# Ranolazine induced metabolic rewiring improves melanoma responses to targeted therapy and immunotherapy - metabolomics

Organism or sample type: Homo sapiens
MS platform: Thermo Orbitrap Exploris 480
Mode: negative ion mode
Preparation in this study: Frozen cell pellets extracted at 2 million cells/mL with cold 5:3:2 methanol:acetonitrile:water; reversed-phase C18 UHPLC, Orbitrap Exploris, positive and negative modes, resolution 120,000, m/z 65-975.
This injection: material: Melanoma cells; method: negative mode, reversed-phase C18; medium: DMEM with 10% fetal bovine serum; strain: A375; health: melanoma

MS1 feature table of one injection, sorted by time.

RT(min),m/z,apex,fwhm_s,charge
2.15,267.114,1.4e5,2,-
2.15,549.290,8.4e4,6,-
2.15,365.204,6.6e4,2,-
2.16,285.207,7.3e5,2,1
2.16,222.077,5.3e5,1,-
2.16,97.328,1.7e5,3,-
2.16,314.242,8.8e4,2,-
2.16,308.198,8.7e4,3,-
2.16,612.386,5.5e4,4,-
2.17,343.267,4.6e5,18,-
2.17,405.304,3.4e5,16,1
2.17,329.233,1.7e5,8,-
2.17,387.239,1.2e5,4,-
2.17,309.207,1.2e5,7,-
2.17,355.249,1.2e5,3,-
2.17,242.184,1.2e5,6,-
2.17,444.198,9.6e4,10,-
2.17,392.292,9.1e4,11,-
2.17,420.242,5.6e4,2,-
2.17,839.487,4.2e5,1,1
2.17,239.126,4.0e5,2,-
2.17,225.111,3.0e5,1,-
2.17,585.492,2.0e5,1,-
2.17,565.396,1.8e5,1,-
2.17,307.078,1.6e5,2,-
2.17,546.024,1.5e5,1,-
2.17,387.276,1.0e5,7,-
2.17,159.103,6.7e4,2,-
2.17,481.302,6.3e4,2,-
2.18,227.400,6.5e5,1,-
2.18,524.042,4.6e5,1,-
2.18,417.268,4.3e5,13,-
2.18,570.069,3.8e5,1,1
2.18,556.053,3.4e5,1,-
2.18,526.039,3.0e5,1,-
2.18,289.087,2.1e5,2,-
2.18,381.049,1.8e5,1,-
2.18,297.171,1.7e5,1,-
2.18,573.043,1.5e5,1,-
2.18,510.047,1.3e5,1,-
2.18,587.991,1.2e5,1,-
2.18,631.516,1.2e5,1,-
2.18,545.264,9.3e4,9,-
2.18,415.270,6.1e4,3,-
2.18,129.019,5.4e4,2,-
2.18,377.254,4.9e4,2,-
2.18,311.223,3.4e5,4,-
2.18,433.263,8.3e4,8,-
2.18,413.231,7.3e4,2,-
2.18,301.238,7.2e4,3,-
2.18,587.238,5.2e4,3,-
2.19,106.041,6.4e5,2,-
2.19,389.331,1.8e5,8,-
2.19,597.368,1.5e5,11,-
2.19,253.181,1.3e5,6,-
2.19,420.153,1.3e5,7,-
2.19,377.273,1.1e5,4,-
2.19,385.171,1.0e5,6,-
2.19,474.362,1.4e5,1,-
2.19,614.563,8.1e4,5,-
2.19,257.103,6.6e4,3,-
2.19,420.130,6.1e4,2,-
2.19,761.447,5.9e4,2,-
2.20,520.394,6.6e5,13,-
2.20,389.326,4.1e5,9,-
2.20,611.402,3.8e5,9,1
2.20,96.168,1.7e5,1,-
2.20,785.670,1.4e5,8,-
2.20,689.496,1.1e5,12,-
2.20,367.168,8.3e4,8,-
2.20,377.290,7.4e5,19,-
2.20,306.197,6.9e5,15,1
2.20,327.218,5.5e5,2,1
2.20,569.333,4.9e5,1,-
2.20,391.270,4.7e5,2,1
2.20,426.877,4.3e5,1,-
2.20,257.212,4.3e5,2,-
2.20,426.188,3.8e5,16,-
2.20,432.868,3.6e5,1,-
2.20,521.182,3.5e5,1,1
2.20,488.895,2.7e5,1,-
2.20,318.905,2.7e5,1,-
2.20,474.879,2.7e5,1,-
2.20,472.882,2.2e5,1,-
2.20,653.358,2.1e5,6,-
2.20,97.328,2.0e5,1,-
2.20,490.892,1.9e5,1,-
2.20,316.908,1.8e5,1,-
2.20,320.902,1.8e5,1,-
2.20,476.876,1.8e5,1,-
2.20,507.166,1.7e5,2,-
2.20,413.166,1.6e5,13,-
2.20,404.310,1.5e5,10,-
2.20,486.898,1.5e5,1,-
2.20,493.866,1.2e5,1,-
2.20,381.241,1.2e5,2,-
2.20,491.869,1.1e5,2,-
2.20,355.089,1.1e5,5,-
2.20,815.487,1.0e5,2,-
2.20,510.263,1.0e5,4,-
2.20,93.824,8.1e4,10,-
2.20,187.061,6.6e4,3,-
2.20,393.312,5.7e4,3,-
2.21,225.150,3.2e5,2,-
2.21,421.281,1.4e5,2,-
2.21,343.249,1.3e5,5,-
2.21,113.024,8.8e4,1,-
2.21,126.965,7.1e4,2,-
2.21,389.255,3.3e5,3,1
2.21,452.294,1.1e5,9,-
2.21,93.001,8.4e4,2,-
2.21,195.139,8.2e4,1,-
2.21,419.329,6.8e4,11,-
2.21,119.947,5.8e4,3,-
2.22,403.306,4.9e5,17,-
2.22,269.212,4.7e5,2,1
2.22,535.413,2.2e5,4,-
2.22,526.258,1.3e5,3,-
2.22,363.185,1.1e5,11,-
2.22,345.283,9.1e4,4,-
2.22,271.191,7.2e4,2,-
2.22,323.223,5.8e4,1,-
2.22,841.502,4.1e5,3,1
2.22,315.254,3.9e5,2,-
2.22,509.261,1.9e5,9,-
2.22,359.244,9.4e4,2,-
2.23,473.385,4.6e5,12,-
2.23,314.077,4.3e5,1,-
2.23,315.075,4.3e5,1,-
2.23,91.022,4.0e5,1,-
2.23,346.260,3.8e5,1,1
2.23,299.223,3.3e5,2,-
2.23,297.047,2.7e5,1,-
2.23,427.182,2.0e5,15,-
2.23,332.244,1.5e5,1,-
2.23,561.438,1.5e5,7,-
2.23,714.897,1.3e5,2,-
2.23,760.946,1.0e5,3,-
2.23,378.301,8.0e4,11,-
2.23,331.249,5.3e4,4,-
2.23,403.270,6.1e5,2,1
2.23,403.325,3.3e5,18,-
2.23,587.472,2.4e5,1,-
2.23,791.487,2.2e5,2,1
2.23,385.260,1.5e5,4,-
2.23,315.145,7.4e4,5,-
2.23,547.422,7.3e4,8,-
2.24,502.081,3.6e5,1,-
2.24,611.037,3.6e5,1,-
2.24,65.015,2.8e5,2,-
2.24,579.357,2.0e5,14,-
2.24,97.041,1.8e5,1,-
2.24,159.067,1.7e5,4,-
2.24,157.051,1.7e5,3,-
2.24,132.900,1.7e5,5,-
2.24,99.020,1.4e5,3,-
2.24,597.021,1.4e5,1,-
2.24,95.025,1.1e5,4,-
2.24,183.139,1.1e5,5,-
2.24,175.080,9.3e4,3,-
2.24,431.320,8.8e4,4,-
2.24,273.134,8.4e4,2,-
2.24,391.289,3.6e5,17,-
2.24,617.482,2.7e5,9,-
2.24,707.401,2.2e5,2,2
2.24,161.914,2.1e5,20,-
2.24,464.315,1.5e5,8,-
2.24,374.140,1.2e5,1,-
2.24,379.226,1.1e5,1,-
2.24,677.449,1.0e5,7,-
2.24,772.531,9.4e4,4,-
2.24,457.212,8.7e4,6,-
2.24,815.564,8.7e4,3,-
2.24,746.497,8.4e4,2,-
2.24,131.035,8.4e4,9,-
2.24,395.239,6.8e4,3,-
2.24,275.054,6.4e4,3,-
2.24,314.242,5.4e4,3,-
2.24,449.294,6.8e5,11,1
2.24,377.299,5.1e5,15,-
2.24,790.537,3.4e5,5,-
2.24,761.954,2.5e5,7,2
2.24,325.239,2.4e5,1,-
2.24,687.578,2.3e5,10,1
2.24,97.328,2.3e5,11,-
2.24,381.195,2.2e5,11,-
2.24,412.171,2.2e5,7,-
2.24,594.376,1.9e5,4,-
2.24,763.511,1.8e5,9,-
2.24,813.548,1.6e5,6,-
2.24,521.387,1.5e5,2,-
2.24,344.271,1.4e5,2,-
2.24,629.028,1.3e5,1,-
2.24,524.278,1.1e5,2,-
2.24,233.155,1.0e5,1,-
2.24,632.001,9.4e4,2,-
2.24,395.274,8.4e4,5,-
2.24,455.276,7.8e4,12,-
2.24,427.306,6.8e4,2,-
2.24,93.824,6.8e4,9,-
2.24,510.263,6.2e4,3,-
2.25,368.193,1.2e5,5,-
2.25,728.524,1.2e5,4,-
2.25,367.046,1.2e5,1,-
2.25,267.197,1.1e5,8,-
2.25,128.035,7.5e4,2,-
2.25,169.087,5.3e4,5,-
2.25,253.142,5.5e5,1,-
2.25,701.594,3.9e5,16,-
2.25,645.532,2.8e5,1,1
2.25,706.900,2.4e5,3,1
2.25,451.151,2.2e5,2,-
2.25,579.412,2.2e5,1,-
2.25,613.560,2.1e5,6,-
2.25,408.269,1.8e5,14,-
2.25,618.485,1.2e5,7,-
2.25,521.397,1.0e5,11,-
2.25,589.469,1.0e5,6,-
2.25,767.542,9.6e4,10,-
2.25,103.040,9.4e4,4,-
2.25,521.220,8.5e4,3,-
2.25,409.262,8.3e4,2,-
2.25,134.047,6.7e4,5,-
2.25,97.579,5.2e4,7,-
2.26,714.508,5.7e5,12,-
2.26,723.517,4.0e5,6,-
2.26,469.282,3.7e5,8,-
2.26,790.552,3.4e5,3,-
2.26,537.311,2.0e5,1,-
2.26,429.213,1.9e5,4,-
2.26,739.511,1.7e5,4,-
2.26,474.388,1.5e5,10,-
2.26,772.513,1.2e5,2,-
2.26,654.360,1.1e5,10,-
2.26,590.268,9.4e4,9,-
2.26,778.539,8.9e4,2,-
2.26,253.217,8.3e4,2,-
2.26,816.575,8.2e4,2,-
2.26,786.673,7.6e4,6,-
2.26,84.502,6.6e4,6,-
2.26,703.599,5.6e4,2,-
2.26,161.046,1.4e5,4,-
2.26,343.249,9.8e4,1,-
2.26,549.290,8.5e4,12,-
2.26,805.486,8.5e4,1,-
2.26,398.258,6.2e4,3,-
2.27,843.518,6.6e5,3,1
2.27,545.264,8.7e4,3,-
2.27,481.302,8.6e4,24,-
2.27,855.503,4.6e5,4,1
2.27,287.223,3.3e5,2,-
2.27,788.524,2.5e5,10,1
2.27,368.219,1.8e5,14,-
2.27,383.280,1.8e5,2,-
2.27,185.082,8.7e4,7,-
2.27,311.296,8.0e4,4,-
2.27,641.091,6.4e4,2,-
2.27,406.263,5.1e4,2,-
2.28,805.504,2.0e5,2,1
2.28,379.226,9.2e4,2,-
2.28,327.254,5.1e5,2,-
2.28,500.278,1.1e5,2,-
2.28,582.379,6.9e4,5,-
2.28,393.313,5.7e4,4,-
2.28,223.020,5.2e4,2,-
2.28,97.947,4.9e4,1,-
2.29,831.503,1.8e5,6,-
2.29,375.278,1.5e5,4,-
2.29,182.989,5.5e4,1,-
2.29,869.536,6.4e5,3,1
2.29,295.228,8.8e4,1,-
2.29,241.181,1.9e5,2,-
2.29,613.032,1.1e5,1,-
2.29,381.260,9.4e4,7,-
2.30,221.155,4.0e5,1,-
2.30,762.507,2.6e5,10,-
2.30,399.275,2.5e5,1,-
2.30,593.026,1.4e5,1,-
2.30,387.294,1.1e5,14,-
2.30,472.258,1.1e5,13,-
2.30,802.561,9.2e4,4,-
2.30,612.385,8.8e4,4,-
2.30,404.328,8.0e4,8,-
2.30,614.563,7.8e4,6,-
2.30,409.262,7.6e4,4,-
2.30,774.527,3.0e5,9,-
2.30,702.597,2.1e5,12,-
2.30,839.564,2.1e5,8,-
2.30,527.253,1.8e5,5,-
2.30,814.560,1.6e5,6,-
2.30,286.944,1.4e5,1,-
2.30,699.497,1.2e5,3,-
2.30,288.941,1.2e5,1,-
2.30,325.257,8.7e4,19,-
2.30,197.155,7.7e4,4,-
2.30,392.292,7.4e4,2,-
2.30,187.098,7.0e4,5,-
2.30,567.356,6.0e4,2,-
2.30,243.124,5.6e4,2,-
2.30,194.906,5.5e4,1,-
2.30,134.897,5.0e4,2,-
2.31,389.336,1.1e5,6,-
2.31,551.363,1.1e5,19,-
2.31,259.119,7.2e4,2,-
2.31,752.524,7.2e4,5,-
2.31,581.873,4.9e4,3,-
2.31,720.498,2.9e5,9,-
2.31,342.173,1.8e5,5,-
2.31,761.534,1.0e5,5,-
2.31,911.565,9.5e4,2,-
2.31,824.544,8.7e4,4,-
2.31,407.257,8.0e4,2,-
2.32,729.178,1.5e5,5,-
2.32,223.028,1.3e5,6,-
2.32,375.277,1.2e5,1,-
2.32,371.280,1.0e5,3,-
2.32,643.534,8.8e4,2,-
2.32,213.186,6.7e4,4,-
2.32,273.098,6.3e4,5,-
2.32,424.310,1.4e5,2,-
2.32,379.147,1.3e5,1,-
2.32,134.865,8.1e4,6,-
2.32,113.024,7.5e4,5,-
2.32,273.134,6.9e4,2,-
2.33,106.041,2.7e5,3,-
2.33,552.273,1.8e5,3,-
2.33,730.179,1.1e5,3,-
2.33,314.078,9.7e4,4,-
2.33,160.911,6.2e4,5,-
2.33,907.534,5.6e5,3,1
2.33,313.079,4.7e5,4,-
2.33,239.060,3.4e5,5,-
2.33,793.503,3.0e5,5,1
2.33,99.926,1.3e5,10,-
2.34,233.155,6.1e5,2,1
2.34,719.149,2.2e5,4,1
2.34,491.359,2.1e5,3,-
2.34,769.503,1.9e5,3,-
2.34,747.169,1.6e5,3,1
2.34,315.075,8.0e4,3,-
2.34,91.022,7.9e4,5,-
2.34,627.539,7.8e4,2,-
2.34,515.450,4.8e5,2,1
2.34,355.249,1.6e5,5,-
2.34,387.294,1.1e5,4,-
2.34,379.244,9.7e4,11,-
2.34,247.170,9.6e4,1,-
2.34,168.989,9.1e4,8,-
2.34,91.170,8.2e4,2,-
2.34,231.087,8.1e4,7,-
2.34,301.239,7.7e4,1,-
2.34,201.077,7.1e4,5,-
2.34,331.140,5.8e4,3,-
2.34,761.554,5.6e4,3,-
2.35,389.292,6.9e5,11,-
2.35,419.302,2.8e5,2,-
2.35,319.213,2.5e5,1,-
2.35,525.201,2.4e5,21,1
2.35,887.563,2.1e5,9,1
2.35,91.058,1.9e5,2,-
2.35,746.168,1.8e5,4,-
2.35,285.244,1.6e5,4,-
2.35,436.292,1.6e5,2,-
2.35,309.184,1.5e5,1,-
2.35,611.329,1.2e5,14,-
2.35,802.561,8.8e4,7,-
2.35,103.040,8.7e4,9,-
2.35,614.563,7.0e4,2,-
2.35,125.900,6.0e4,4,-
2.35,545.264,5.4e4,3,-
2.35,746.514,7.2e5,25,-
2.35,764.524,6.1e5,14,1
2.35,409.273,4.5e5,1,-
2.35,614.358,3.7e5,13,-
2.35,863.565,3.2e5,12,-
2.35,869.517,3.1e5,5,-
2.35,283.228,2.5e5,4,-
2.35,715.511,2.5e5,11,-
2.35,535.403,2.4e5,3,1
2.35,758.579,2.1e5,3,1
2.35,424.274,2.1e5,19,-
2.35,166.040,1.9e5,2,-
2.35,871.550,1.8e5,3,1
2.35,411.234,1.5e5,9,-
2.35,721.501,1.5e5,2,-
2.35,534.354,1.4e5,17,-
2.35,411.270,1.4e5,2,-
2.35,671.466,1.4e5,12,-
2.35,895.534,1.3e5,4,1
2.35,581.371,8.3e4,6,-
2.35,677.449,7.9e4,6,-
2.35,586.532,7.9e4,3,-
2.35,792.554,7.8e4,4,-
2.35,194.906,5.9e4,1,-
2.35,84.502,5.9e4,2,-
2.36,123.902,1.2e5,17,-
2.36,734.535,8.8e4,3,-
2.36,526.294,8.1e4,2,-
2.36,901.545,9.2e4,3,-
2.36,171.067,8.9e4,3,-
